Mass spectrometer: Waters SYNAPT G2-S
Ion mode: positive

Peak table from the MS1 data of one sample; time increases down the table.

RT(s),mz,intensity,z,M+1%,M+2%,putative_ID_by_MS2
586,804.0108,6.0e3,-,-,-,
586,170.0968,4.4e3,-,-,-,
589,369.3514,6.6e4,-,-,-,
589,830.5634,2.3e4,1,52,-,
589,824.5437,9.8e3,-,-,-,
589,792.5877,9.2e3,-,-,-,
594,780.5505,6.0e5,1,42,-,
594,796.5238,1.3e5,1,45,19,
594,784.5820,1.2e5,1,42,-,
594,806.5637,6.2e4,1,46,-,
594,732.5524,3.0e4,1,43,-,
594,721.4760,1.5e4,-,-,-,
598,758.5683,1.1e6,1,44,11,
603,781.0508,1.0e4,-,-,-,
603,834.5369,5.8e3,-,-,-,
603,841.5588,3.8e3,-,-,-,
603,758.5273,3.1e3,-,-,-,
607,818.5340,4.8e3,-,-,-,
607,820.5354,4.3e3,2,71,-,
610,800.5152,6.2e3,-,-,-,
610,842.5467,5.0e3,-,-,-,
610,791.9148,3.3e3,-,-,-,
610,736.9740,2.9e3,-,-,-,
610,735.4854,2.8e3,-,-,-,
610,821.1301,2.7e3,-,-,-,
610,729.9684,2.6e3,-,-,-,
615,805.5215,4.4e3,-,-,-,
615,799.0147,4.2e3,-,-,-,
615,758.4958,4.1e3,-,-,-,
615,787.5220,3.4e3,-,-,-,
615,765.6957,3.3e3,-,-,-,
615,787.1053,3.1e3,-,-,-,
615,795.1150,3.1e3,-,-,-,
615,798.9092,3.0e3,-,-,-,
615,784.0105,2.9e3,-,-,-,
615,825.3229,2.7e3,-,-,-,
619,703.5728,6.4e3,1,53,-,
619,799.5346,6.0e3,-,-,-,
619,806.5221,5.1e3,-,-,-,
619,788.5127,4.8e3,-,-,-,
619,723.4768,3.0e3,-,-,-,
624,824.5361,7.9e3,-,-,-,
624,724.4572,5.6e3,-,-,-,
624,828.5332,4.9e3,-,-,-,
624,804.5202,4.5e3,-,-,-,
624,820.5129,4.2e3,-,-,-,
624,760.8890,4.0e3,-,-,-,
624,821.5218,3.9e3,-,-,-,
624,741.4584,3.8e3,-,-,-,
624,831.3294,3.7e3,-,-,-,
624,761.5028,3.4e3,-,-,-,
624,780.3085,3.4e3,-,-,-,
624,784.2953,3.1e3,-,-,-,
624,833.5408,3.0e3,-,-,-,
624,736.2819,2.9e3,-,-,-,
624,725.5559,2.9e3,-,-,-,
624,837.0307,2.8e3,-,-,-,
624,772.0966,2.7e3,-,-,-,
627,731.4725,7.8e3,1,54,-,
627,718.4539,5.4e3,-,-,-,
627,792.5041,5.3e3,-,-,-,
627,777.4961,5.0e3,-,-,-,
627,735.4628,5.0e3,-,-,-,
627,742.4850,4.6e3,-,-,-,
627,757.4811,4.5e3,-,-,-,
627,816.5274,4.4e3,-,-,-,
627,756.4783,4.1e3,-,-,-,
627,771.5120,4.0e3,-,-,-,
627,708.4563,3.9e3,-,-,-,
627,710.4505,3.7e3,-,-,-,
627,736.4750,3.7e3,-,-,-,
627,789.9079,3.7e3,-,-,-,
627,752.0807,3.6e3,-,-,-,
627,765.4765,3.6e3,-,-,-,
627,777.0038,3.5e3,-,-,-,
627,801.5294,3.5e3,-,-,-,
627,722.6636,3.4e3,-,-,-,
627,790.1082,3.3e3,-,-,-,
627,803.0183,3.2e3,-,-,-,
627,683.4378,3.2e3,-,-,-,
627,747.4630,2.7e3,-,-,-,
627,816.1246,2.7e3,-,-,-,
632,734.4731,7.1e3,-,-,-,
632,840.5391,6.3e3,-,-,-,
632,810.5148,6.2e3,-,-,-,
632,743.4701,5.5e3,-,-,-,
632,822.5204,5.3e3,-,-,-,
632,739.4742,4.8e3,-,-,-,
632,722.4619,4.4e3,-,-,-,
632,707.4592,4.4e3,-,-,-,
632,833.5248,4.2e3,-,-,-,
632,753.5007,3.9e3,-,-,-,
632,763.8864,3.9e3,-,-,-,
632,781.3038,3.7e3,-,-,-,
632,786.9079,3.7e3,-,-,-,
632,772.6876,3.6e3,-,-,-,
632,764.0851,3.6e3,-,-,-,
632,829.5171,3.5e3,-,-,-,
632,750.4799,3.4e3,-,-,-,
632,736.4865,3.3e3,-,-,-,
632,777.3087,3.3e3,-,-,-,
632,793.2985,3.3e3,-,-,-,
632,744.9785,3.3e3,-,-,-,
632,810.7157,3.1e3,-,-,-,
632,793.1055,3.0e3,-,-,-,
632,801.7099,3.0e3,-,-,-,
632,793.5337,3.0e3,-,-,-,
632,763.4721,2.9e3,-,-,-,
632,782.2881,2.9e3,-,-,-,
632,739.2823,2.7e3,-,-,-,
632,835.5263,2.7e3,-,-,-,
636,763.4963,4.3e3,-,-,-,
636,776.4859,3.8e3,-,-,-,
636,805.5101,3.7e3,-,-,-,
636,772.2983,3.7e3,-,-,-,
636,755.0788,3.4e3,-,-,-,
636,721.4613,3.2e3,-,-,-,
636,848.5572,3.2e3,-,-,-,
636,810.3192,2.9e3,-,-,-,
636,714.9626,2.9e3,-,-,-,
636,790.5198,2.8e3,-,-,-,
636,819.7194,2.6e3,-,-,-,
639,781.4975,6.4e3,-,-,-,
639,823.5236,6.1e3,-,-,-,
639,751.4850,5.0e3,-,-,-,
639,784.4922,4.5e3,-,-,-,
639,791.5210,4.4e3,-,-,-,
639,769.4858,4.3e3,-,-,-,
639,818.5207,4.2e3,-,-,-,
639,725.4745,4.0e3,-,-,-,
639,817.0312,4.0e3,-,-,-,
639,792.9082,3.8e3,-,-,-,
639,749.4897,3.8e3,-,-,-,
639,687.4391,3.6e3,-,-,-,
639,754.6837,3.5e3,-,-,-,
639,768.4937,3.5e3,-,-,-,
639,704.4558,3.2e3,-,-,-,
639,696.4429,3.1e3,-,-,-,
639,750.4999,3.1e3,-,-,-,
639,688.4386,3.1e3,-,-,-,
639,794.9186,3.1e3,-,-,-,
639,711.4721,3.0e3,-,-,-,
639,701.4456,3.0e3,-,-,-,
639,737.6705,2.9e3,-,-,-,
639,682.4292,2.8e3,-,-,-,
639,809.3275,2.7e3,-,-,-,
639,828.5246,2.7e3,-,-,-,
639,779.4871,2.7e3,-,-,-,
644,822.5337,7.7e3,-,-,-,
644,724.4721,4.4e3,-,-,-,
644,718.4701,3.9e3,-,-,-,
644,768.5012,3.8e3,-,-,-,
644,779.4941,3.8e3,-,-,-,
644,826.3144,3.6e3,-,-,-,
644,720.4571,3.5e3,-,-,-,
644,777.5073,3.5e3,-,-,-,
644,813.1255,3.2e3,-,-,-,
644,811.5060,3.1e3,-,-,-,
644,775.3012,2.9e3,-,-,-,
644,712.4398,2.9e3,-,-,-,
644,787.3030,2.7e3,-,-,-,
644,716.8640,2.7e3,-,-,-,
644,737.0747,2.7e3,-,-,-,
644,826.5304,2.7e3,-,-,-,
648,834.5990,2.4e4,1,58,15,
648,740.4668,4.6e3,-,-,-,
648,700.4407,4.1e3,-,-,-,
648,716.4559,4.0e3,-,-,-,
648,760.4778,3.8e3,-,-,-,
653,797.5054,6.1e3,-,-,-,
653,758.4849,5.5e3,-,-,-,
653,747.4796,5.2e3,-,-,-,
653,743.4831,4.1e3,-,-,-,
653,757.4919,4.1e3,-,-,-,
653,730.4764,4.0e3,-,-,-,
653,842.5396,3.8e3,-,-,-,
653,829.5227,3.5e3,-,-,-,
653,833.0290,3.4e3,-,-,-,
653,837.5547,3.1e3,-,-,-,
653,820.5175,3.0e3,-,-,-,
653,664.4224,2.9e3,-,-,-,
653,725.4548,2.6e3,-,-,-,
656,762.5029,4.0e3,-,-,-,
656,816.5302,3.4e3,-,-,-,
661,836.5351,5.6e3,-,-,-,
661,732.4619,5.2e3,-,-,-,
661,824.5266,4.2e3,1,74,-,
661,739.4830,4.1e3,-,-,-,
661,690.4467,3.7e3,-,-,-,
661,782.4882,3.7e3,-,-,-,
661,746.4879,3.3e3,-,-,-,
661,816.1274,3.3e3,-,-,-,
661,694.4337,3.2e3,-,-,-,
661,719.2720,3.1e3,-,-,-,
661,766.2890,2.9e3,-,-,-,
661,757.6860,2.9e3,-,-,-,
661,753.3024,2.9e3,-,-,-,
661,752.6700,2.8e3,-,-,-,
661,741.9765,2.8e3,-,-,-,
661,788.5237,2.8e3,-,-,-,
